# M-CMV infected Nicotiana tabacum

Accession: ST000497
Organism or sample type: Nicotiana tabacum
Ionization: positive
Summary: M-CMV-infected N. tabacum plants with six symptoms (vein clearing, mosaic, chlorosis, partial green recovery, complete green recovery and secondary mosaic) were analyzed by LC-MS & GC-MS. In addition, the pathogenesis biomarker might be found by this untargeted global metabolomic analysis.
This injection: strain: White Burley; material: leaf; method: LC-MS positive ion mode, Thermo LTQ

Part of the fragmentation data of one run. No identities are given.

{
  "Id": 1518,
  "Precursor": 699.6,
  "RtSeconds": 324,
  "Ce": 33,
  "mass_to_charge": [537.5,538.5,365.2,421.2,347.3],
  "i": [100,22,5,3,2]
}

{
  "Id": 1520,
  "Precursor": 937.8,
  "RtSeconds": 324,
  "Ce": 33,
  "mass_to_charge": [681.4,659.6,682.5,660.6,775.7,519.5,497.6,776.7,405.4,347.3,520.6,498.6],
  "i": [100,79,31,21,12,7,6,4,3,2,2,2]
}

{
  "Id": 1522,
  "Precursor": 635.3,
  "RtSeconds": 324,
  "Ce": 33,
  "mass_to_charge": [329.3],
  "i": [100]
}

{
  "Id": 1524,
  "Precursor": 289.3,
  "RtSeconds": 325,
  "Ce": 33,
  "mass_to_charge": [271.2,231.2,245.1,215.1,135.1,133.0,161.1,201.1,123.1,205.2,147.2,179.2,203.2,109.0,149.1,111.0,165.1,229.3,177.3,163.1,187.1,189.2,94.9,191.2,175.1,233.3,173.2,119.1,137.2,167.1,151.1],
  "i": [100,29,9,7,5,5,4,3,3,3,3,2,2,2,2,2,2,2,2,2,2,2,2,2,2,2,2,1,1,1,1]
}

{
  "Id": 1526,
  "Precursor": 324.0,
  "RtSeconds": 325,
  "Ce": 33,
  "mass_to_charge": [306.3,305.3,287.4,100.0,310.3,291.3,307.3,278.3,288.4,280.2,267.1,292.2,113.0,277.1,251.0,261.3,185.3,250.2,258.4,235.3,239.3,286.4,309.3,244.6,221.2,262.2,289.5,282.2,241.3,190.2,145.1,183.4,181.1,213.5,179.1,297.4],
  "i": [100,47,27,21,20,16,15,13,12,11,11,11,10,9,9,9,8,8,8,8,7,7,6,6,6,6,5,5,5,5,5,5,5,5,5,5]
}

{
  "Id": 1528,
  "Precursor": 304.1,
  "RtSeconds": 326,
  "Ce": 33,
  "mass_to_charge": [286.9,199.1,271.3,111.1,285.6],
  "i": [100,21,3,2,2]
}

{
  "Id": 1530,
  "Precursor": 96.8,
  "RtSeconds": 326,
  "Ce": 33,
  "mass_to_charge": [97.0,68.9],
  "i": [100,1]
}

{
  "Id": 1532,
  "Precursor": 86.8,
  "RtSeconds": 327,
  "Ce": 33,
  "mass_to_charge": [86.9,85.9],
  "i": [100,7]
}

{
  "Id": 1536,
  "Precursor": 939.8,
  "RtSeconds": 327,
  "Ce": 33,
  "mass_to_charge": [681.5,682.5,659.7,660.6,683.5,776.8,661.6,775.7,519.5,497.6,520.6,684.6,405.4,777.8,498.6,347.3],
  "i": [100,58,49,29,14,7,7,7,5,3,3,2,2,2,2,1]
}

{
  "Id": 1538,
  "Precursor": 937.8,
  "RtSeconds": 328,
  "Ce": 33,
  "mass_to_charge": [681.5,659.6,682.5,660.7,775.7,519.5,776.7,497.5,405.3,520.6,498.5,347.3],
  "i": [100,45,29,13,9,6,4,4,2,2,1,1]
}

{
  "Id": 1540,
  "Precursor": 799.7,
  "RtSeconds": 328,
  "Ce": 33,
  "mass_to_charge": [519.5,521.5,520.5,522.6],
  "i": [100,95,23,22]
}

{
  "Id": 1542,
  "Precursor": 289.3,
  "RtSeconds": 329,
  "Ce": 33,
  "mass_to_charge": [271.3,231.1,245.3,215.2,135.1,233.2,133.0,161.1,201.2,205.2,179.2,123.0,229.1,203.2,95.0,177.2,147.1,163.0,149.2,187.2,118.9,175.1,165.0,109.1,111.0,261.2,189.2,173.1,219.3,159.1,191.2,121.1,151.1,217.3,137.0,167.1],
  "i": [100,25,12,8,7,6,5,5,4,4,4,4,4,4,3,3,3,3,3,3,3,3,3,2,2,2,2,2,2,2,2,2,2,2,2,1]
}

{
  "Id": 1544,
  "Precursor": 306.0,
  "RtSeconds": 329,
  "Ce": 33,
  "mass_to_charge": [289.3,271.3,233.2,215.1,231.3,205.2,179.3,287.7,123.1,133.1,201.2,119.0,261.4,229.4,177.3,147.2,165.1,161.0,111.0,149.2,159.1,187.1,191.2,203.3,219.1,163.1,189.2,273.1,173.2,245.2,181.3,136.9,217.1],
  "i": [100,51,19,13,7,7,5,3,3,2,2,2,2,2,2,2,2,2,2,2,2,2,2,1,1,1,1,1,1,1,1,1,1]
}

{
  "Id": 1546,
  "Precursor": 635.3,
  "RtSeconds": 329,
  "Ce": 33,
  "mass_to_charge": [329.4],
  "i": [100]
}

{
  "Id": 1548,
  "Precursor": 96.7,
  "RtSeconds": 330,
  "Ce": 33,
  "mass_to_charge": [95.9,97.0],
  "i": [100,13]
}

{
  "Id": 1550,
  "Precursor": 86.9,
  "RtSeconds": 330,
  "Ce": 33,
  "mass_to_charge": [86.9,86.0],
  "i": [100,8]
}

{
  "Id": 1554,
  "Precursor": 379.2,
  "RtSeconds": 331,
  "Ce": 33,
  "mass_to_charge": [250.2,362.0,361.3],
  "i": [100,85,12]
}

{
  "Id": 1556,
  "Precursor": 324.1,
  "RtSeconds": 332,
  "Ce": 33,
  "mass_to_charge": [277.2,306.3,291.0,305.2,292.3,309.1,287.4,278.4,186.9,288.4,308.5,279.3,307.3,100.0,304.6,280.3,310.4,281.2,263.3,221.4,258.5,255.2,225.2,239.1,215.3,244.2,295.4,177.1,214.2,191.2,195.2,113.0,271.1,205.2,223.2,207.0],
  "i": [100,86,80,75,41,35,20,19,18,18,16,16,13,12,12,11,11,9,9,9,8,7,6,6,5,5,5,5,5,5,5,4,4,4,4,4]
}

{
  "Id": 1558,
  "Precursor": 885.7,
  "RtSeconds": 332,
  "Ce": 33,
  "mass_to_charge": [607.4,547.4,608.4,857.8,548.4,858.8,579.5,283.1,575.4,580.5],
  "i": [100,54,24,16,12,8,5,3,3,1]
}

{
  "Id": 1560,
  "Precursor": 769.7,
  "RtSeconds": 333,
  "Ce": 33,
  "mass_to_charge": [491.4,519.4,492.5,520.5],
  "i": [100,42,19,10]
}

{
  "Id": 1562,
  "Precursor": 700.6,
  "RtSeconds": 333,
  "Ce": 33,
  "mass_to_charge": [683.4,429.4,357.4,681.3,430.4,375.4,358.2,385.2,269.3,667.6,523.8,339.5,431.3],
  "i": [100,44,21,13,11,5,4,2,2,1,1,1,1]
}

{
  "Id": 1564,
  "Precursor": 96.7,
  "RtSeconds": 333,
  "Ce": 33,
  "mass_to_charge": [96.8,68.9,55.0],
  "i": [100,1,1]
}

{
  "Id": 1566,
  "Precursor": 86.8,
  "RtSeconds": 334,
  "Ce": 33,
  "mass_to_charge": [86.9,86.1],
  "i": [100,10]
}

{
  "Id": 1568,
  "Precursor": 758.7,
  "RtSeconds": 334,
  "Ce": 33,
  "mass_to_charge": [281.1,503.0,429.1,298.9,282.0,341.0,249.1,267.2,265.1,415.3,519.4,355.2,481.4,504.2,325.2,358.5,430.1,416.2,342.1,327.2,359.3,300.0,282.9,266.1,356.3,268.1,326.2,496.4,344.8,284.7,298.1,328.2,251.1,249.9,723.3,699.0],
  "i": [100,47,32,31,25,19,14,13,13,12,11,11,11,9,8,7,7,6,6,6,6,4,4,3,3,3,3,3,3,2,2,2,2,2,2,2]
}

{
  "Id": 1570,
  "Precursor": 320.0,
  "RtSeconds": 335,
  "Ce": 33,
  "mass_to_charge": [301.3,151.0,302.3,269.4,256.3,251.1,287.2,189.1,305.1,273.0,243.2,288.3,261.2,291.2,264.2,263.2,303.1,221.2,257.3,292.2,259.3,239.6,283.3,173.0,253.0,196.2,177.0,268.7,175.2,207.2,260.2,265.2,191.0,179.3,241.5,284.3],
  "i": [100,53,42,28,27,25,24,23,21,20,19,18,17,14,12,12,12,11,10,9,9,9,9,8,8,7,7,7,7,7,6,6,6,6,6,6]
}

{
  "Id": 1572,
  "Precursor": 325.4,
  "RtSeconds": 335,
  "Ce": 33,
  "mass_to_charge": [307.3,306.2,293.3,288.3,308.2,269.3,287.3,289.3,256.8,292.4,100.1,221.3,310.1,240.3,280.7,309.0,186.3,266.8,245.1,290.3,278.6,253.1,279.2,263.4,251.1,193.0,239.4,237.4,282.1,311.0,203.0,295.3,184.2,265.2,249.4,235.2],
  "i": [100,63,23,16,15,13,13,11,11,11,11,11,8,8,8,8,7,7,6,6,6,6,6,5,5,5,5,5,5,4,4,4,4,4,4,3]
}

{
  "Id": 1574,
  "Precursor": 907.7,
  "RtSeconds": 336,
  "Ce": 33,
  "mass_to_charge": [553.4,554.4,629.4,287.2,630.5,628.6,597.3,627.7,873.6],
  "i": [100,27,17,6,5,4,2,2,1]
}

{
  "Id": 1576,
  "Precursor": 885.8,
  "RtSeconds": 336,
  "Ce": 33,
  "mass_to_charge": [607.4,547.5,608.5,548.6,857.8,858.8,579.5,283.2,575.5,580.4],
  "i": [100,51,27,14,14,8,4,4,3,1]
}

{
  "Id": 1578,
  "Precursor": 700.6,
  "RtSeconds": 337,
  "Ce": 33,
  "mass_to_charge": [683.6,429.4,682.9,357.3,430.4,681.3,358.4,269.1,375.3,411.3,339.3,563.4,412.7,385.5],
  "i": [100,53,30,20,11,11,7,5,4,2,2,2,1,1]
}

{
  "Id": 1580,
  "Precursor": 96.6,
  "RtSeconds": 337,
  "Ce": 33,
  "mass_to_charge": [95.9,97.0],
  "i": [100,21]
}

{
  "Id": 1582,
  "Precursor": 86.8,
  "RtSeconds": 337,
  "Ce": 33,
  "mass_to_charge": [86.8,68.9],
  "i": [100,1]
}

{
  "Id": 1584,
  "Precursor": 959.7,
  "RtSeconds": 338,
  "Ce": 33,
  "mass_to_charge": [681.5,682.6,519.6,797.7,798.8,520.6,405.4,347.2],
  "i": [100,30,8,6,2,2,2,1]
}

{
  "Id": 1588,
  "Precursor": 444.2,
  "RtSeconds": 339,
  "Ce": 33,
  "mass_to_charge": [261.2,426.6,427.3,411.7,319.3,307.0,377.2,413.5,425.3,398.9,429.3,262.3,209.4,329.6,403.2,203.2,281.0,234.2,385.6,301.2,417.2,382.5,430.4,384.6,397.4,401.2,185.1,274.3,369.7,380.6,415.5,323.4,418.6,309.0,315.1,193.2],
  "i": [100,50,41,29,26,26,23,23,20,17,16,16,15,12,12,10,9,9,9,9,8,8,8,8,7,7,7,7,7,7,6,6,6,6,6,6]
}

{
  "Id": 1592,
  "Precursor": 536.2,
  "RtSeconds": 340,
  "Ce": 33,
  "mass_to_charge": [519.0,281.0,503.1,298.9,298.2,415.1,297.1,221.1,341.2],
  "i": [100,92,70,26,6,4,3,2,2]
}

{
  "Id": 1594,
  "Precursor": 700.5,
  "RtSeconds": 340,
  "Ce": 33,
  "mass_to_charge": [683.5,429.4,357.4,682.9,681.5,430.3,375.0,358.4,385.4,313.5,315.4,253.0,269.2],
  "i": [100,47,20,16,10,8,3,3,2,1,1,1,1]
}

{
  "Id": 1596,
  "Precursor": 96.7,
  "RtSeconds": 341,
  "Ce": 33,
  "mass_to_charge": [95.8,96.9],
  "i": [100,17]
}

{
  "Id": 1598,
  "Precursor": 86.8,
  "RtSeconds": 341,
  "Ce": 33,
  "mass_to_charge": [86.9,69.1],
  "i": [100,1]
}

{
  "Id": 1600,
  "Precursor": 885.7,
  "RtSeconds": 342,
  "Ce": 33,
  "mass_to_charge": [607.4,547.5,857.7,608.6,283.2,548.4,858.7,579.6,603.6,625.6,825.7,575.5],
  "i": [100,39,15,15,15,11,4,4,4,2,2,2]
}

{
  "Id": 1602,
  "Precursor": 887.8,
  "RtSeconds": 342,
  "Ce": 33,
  "mass_to_charge": [591.5,607.4,609.5,608.4,869.6,547.4,283.1,857.9,592.5,858.9,548.4,531.6,610.6,870.7,603.7,575.4,559.5,579.5,549.5,625.8,859.9,868.9,580.4,819.8,627.9],
  "i": [100,84,41,35,31,23,13,12,11,8,8,6,5,5,3,3,2,2,2,2,2,1,1,1,1]
}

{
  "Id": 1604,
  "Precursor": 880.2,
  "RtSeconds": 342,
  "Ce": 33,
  "mass_to_charge": [287.0,601.6,848.8,579.8,597.7,608.0,602.6,861.5,821.8,793.7,623.6,820.7,605.6,577.6,847.8,862.6,607.0,578.7,625.8,849.8,594.5,622.4,547.3,834.9,624.8,435.5,595.5,519.3,604.5,860.4,846.8,599.6,846.1,843.7,794.8,819.7],
  "i": [100,35,30,29,25,25,22,22,16,15,15,12,11,11,10,10,9,9,9,9,9,8,8,8,8,7,7,7,7,6,6,6,6,6,6,5]
}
